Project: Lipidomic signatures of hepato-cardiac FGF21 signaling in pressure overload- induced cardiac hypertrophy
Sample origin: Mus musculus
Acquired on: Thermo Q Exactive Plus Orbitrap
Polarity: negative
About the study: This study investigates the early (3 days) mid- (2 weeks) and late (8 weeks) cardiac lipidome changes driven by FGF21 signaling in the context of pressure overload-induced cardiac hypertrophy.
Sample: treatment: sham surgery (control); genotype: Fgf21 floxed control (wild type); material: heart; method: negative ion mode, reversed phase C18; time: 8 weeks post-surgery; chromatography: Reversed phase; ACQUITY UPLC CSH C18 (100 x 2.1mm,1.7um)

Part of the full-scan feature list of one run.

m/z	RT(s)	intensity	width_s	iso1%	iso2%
274.9569	39	3.0e5	7	-	-
240.9111	39	2.3e5	26	-	-
156.9798	39	2.2e5	8	-	-
218.8772	39	2.1e5	19	-	-
176.8865	39	1.2e5	15	-	-
234.9291	39	1.0e5	15	-	-
172.8886	39	1.0e5	14	-	-
243.9528	39	1.0e5	11	-	-
173.0294	39	8.8e4	11	-	-
169.0859	39	8.7e4	13	-	-
593.0435	39	7.3e4	18	-	-
174.8869	39	6.9e4	13	-	-
202.8623	39	6.3e4	14	-	-
232.9295	39	6.3e4	11	-	-
216.8531	41	4.1e5	21	-	-
182.1176	41	4.0e5	5	-	-
227.1281	41	3.6e5	7	-	-
307.9074	41	3.2e5	9	-	-
160.8850	41	3.0e5	18	-	-
178.8873	41	2.6e5	15	-	-
273.9599	41	2.5e5	7	-	-
192.9579	41	2.5e5	11	-	-
324.8978	41	1.8e5	11	-	-
297.8785	41	1.6e5	5	-	-
174.9550	41	1.5e5	151	-	-
175.8877	41	1.4e5	17	-	-
306.9096	41	1.3e5	11	-	-
159.9379	41	9.8e4	13	-	-
229.1440	41	7.7e4	9	-	-
569.0243	41	7.4e4	16	-	-
212.9974	41	7.1e4	29	-	-
253.1445	41	6.9e4	7	-	-
177.8879	41	6.5e4	19	-	-
334.8555	43	4.2e5	24	-	-
243.9058	43	4.2e5	26	-	-
304.8660	43	1.3e5	18	-	-
341.8878	43	1.2e5	9	-	-
244.8291	43	7.4e4	24	-	-
313.2389	43	7.4e4	17	-	-
223.1335	43	7.2e4	10	-	-
167.1065	43	6.4e4	10	-	-
198.8635	44	3.7e5	27	-	-
266.1514	44	2.1e5	9	-	-
202.8564	44	2.1e5	25	-	-
244.9039	44	1.4e5	12	-	-
639.1537	45	3.2e5	3	-	-
267.1968	45	2.4e5	5	-	-
753.1310	45	2.1e5	3	-	-
209.9483	45	1.5e5	16	-	-
259.9010	45	1.4e5	14	-	-
207.1383	45	9.1e4	11	-	-
176.9293	45	8.1e4	15	-	-
256.9063	45	7.3e4	14	-	-
183.8551	45	6.8e4	44	-	-
525.0189	45	6.5e4	6	-	-
214.8587	45	6.3e4	28	-	-
335.8567	47	2.9e5	21	-	-
243.1963	47	2.4e5	3	-	-
482.3128	47	7.7e4	3	-	-
230.9882	47	6.8e4	13	-	-
666.0603	48	1.8e5	4	52	-
248.8256	48	3.9e5	24	-	-
309.1748	48	2.6e5	3	-	-
338.8580	48	2.4e5	21	-	-
200.8504	48	2.2e5	26	-	-
225.1855	48	2.0e5	4	-	-
279.1637	48	1.8e5	6	-	-
194.0813	48	1.1e5	5	-	-
203.8774	48	6.8e4	21	-	-
555.2734	49	7.6e4	3	-	-
298.8672	49	7.4e4	24	-	-
197.8513	50	8.3e4	19	-	-
219.8322	50	6.5e4	20	-	-
195.8543	50	6.5e4	18	-	-
269.2125	50	2.9e5	4	-	-
217.8776	50	2.5e5	17	-	-
586.3158	50	1.9e5	5	38	-
353.2009	50	1.8e5	4	-	-
190.8583	50	1.4e5	19	-	-
208.0972	50	1.3e5	4	-	-
458.3129	50	8.4e4	4	-	-
192.8554	50	8.0e4	28	-	-
251.2016	51	4.0e5	4	17	-
397.2271	51	8.8e4	4	-	-
440.3025	51	7.2e4	3	-	-
239.1651	52	1.3e5	4	-	-
161.8928	53	4.0e5	33	-	-
301.2176	53	1.5e5	4	-	-
386.2379	53	9.1e4	4	-	-
277.2174	53	2.4e5	5	-	-
562.3154	53	1.8e5	6	33	-
345.2438	53	1.4e5	4	-	-
176.8583	53	8.6e4	16	-	-
326.1840	55	1.0e5	8	-	-
215.8453	55	7.8e4	37	-	-
769.1084	55	7.3e4	10	-	-
552.3100	55	2.7e5	5	-	-
227.2012	55	2.5e5	5	-	-
233.1543	55	1.9e5	7	-	-
611.1913	55	1.3e5	7	-	-
753.1310	55	1.2e5	5	-	-
610.1938	55	1.1e5	6	-	-
859.5883	57	2.4e5	11	63	33
528.3099	58	8.4e4	5	-	-
383.0157	58	7.7e4	16	-	-
614.3470	60	3.9e5	7	39	-
253.2173	60	2.6e5	5	-	-
712.2623	60	7.7e4	7	-	-
556.3257	60	7.2e4	4	-	-
581.3213	60	7.0e4	6	-	-
303.2333	61	2.9e5	5	-	-
267.1968	61	1.3e5	3	-	-
678.3090	61	1.2e5	6	42	-
337.2061	61	1.2e5	4	-	-
839.6194	61	6.2e4	10	-	-
486.3440	61	3.8e5	4	27	-
422.3284	61	2.0e5	5	-	-
504.2992	61	7.9e4	6	-	-
504.3102	62	2.9e5	6	27	-
526.2944	62	2.7e5	4	30	-
514.3201	62	2.4e5	7	27	-
528.2735	62	1.1e5	4	-	-
713.2604	62	8.5e4	6	-	-
488.3047	63	3.1e5	4	25	-
329.2494	63	1.1e5	5	-	-
424.3441	63	1.1e5	4	-	-
188.0919	63	8.3e4	6	-	-
325.2389	63	7.1e4	5	-	-
617.2616	63	6.2e4	3	-	-
526.3152	64	3.4e5	4	22	-
381.2325	64	7.4e4	3	-	-
262.9949	64	6.1e4	20	-	-
536.2999	64	2.8e5	4	24	-
198.9034	64	2.2e5	12	-	-
323.2597	64	1.2e5	4	-	-
485.3277	64	1.0e5	3	42	-
349.8172	64	9.5e4	12	-	-
512.3597	64	7.1e4	4	-	-
504.2741	64	7.0e4	4	-	-
554.2893	64	6.6e4	4	-	-
158.8919	66	3.4e5	13	-	-
245.8946	66	2.5e5	25	-	-
178.8576	66	1.6e5	3	-	-
210.8478	66	8.7e4	6	-	-
171.8842	67	1.3e5	27	-	-
552.3312	67	9.6e4	5	-	-
416.3751	67	6.3e4	3	-	-
249.1495	67	1.3e5	4	-	-
623.1587	67	9.5e4	4	-	-
737.1367	67	6.7e4	3	-	-
680.3791	68	1.0e5	3	-	-
485.2831	68	9.9e4	5	-	-
305.2489	68	8.1e4	5	-	-
929.5654	69	2.5e5	3	-	-
540.3227	69	2.5e5	3	-	-
613.2072	69	1.8e5	3	-	-
564.2044	69	1.8e5	5	-	-
567.2015	69	1.8e5	5	-	-
612.2092	69	1.3e5	4	-	-
532.2661	69	8.9e4	3	-	-
566.2036	69	8.0e4	3	-	-
279.1715	69	6.1e4	14	-	-
330.8576	70	2.7e5	5	11	-
178.8577	70	1.4e5	4	-	-
176.8582	70	7.5e4	11	-	-
274.1452	72	3.9e5	5	-	-
460.2839	72	1.6e5	5	-	-
624.3525	72	1.3e5	6	-	-
214.9931	72	6.8e4	15	-	-
859.5884	73	4.0e5	6	70	27
689.2597	73	2.9e5	6	34	-
688.2620	73	2.8e5	6	-	-
557.3212	73	2.5e5	5	-	-
530.3023	73	2.5e5	5	19	26
480.3002	73	2.3e5	7	-	-
444.3337	73	2.1e5	4	-	-
762.6006	73	2.0e5	5	31	-
342.8556	73	1.5e5	14	-	-
608.3190	73	1.4e5	5	-	-
1061.6800	73	1.4e5	5	-	-
400.3439	73	1.2e5	3	-	-
643.2542	73	1.0e5	5	-	-
188.0918	73	9.9e4	8	-	-
612.2616	73	8.8e4	4	-	-
243.0773	73	8.2e4	6	-	-
527.0351	73	7.7e4	16	-	-
515.0149	73	6.7e4	17	-	-
533.0429	73	6.2e4	15	-	-
172.0968	75	2.8e5	48	-	-
839.6196	75	1.1e5	7	70	-
269.2125	75	8.4e4	5	-	-
583.0397	75	6.0e4	12	-	-
164.8943	76	3.3e5	34	-	-
323.0137	76	8.7e4	10	-	-
978.5209	76	6.9e4	22	48	-
209.0035	76	6.5e4	59	-	-
281.0056	76	6.4e4	12	-	-
299.2595	76	3.6e5	4	19	-
488.3597	76	2.1e5	4	23	-
680.3247	77	6.6e4	8	-	-
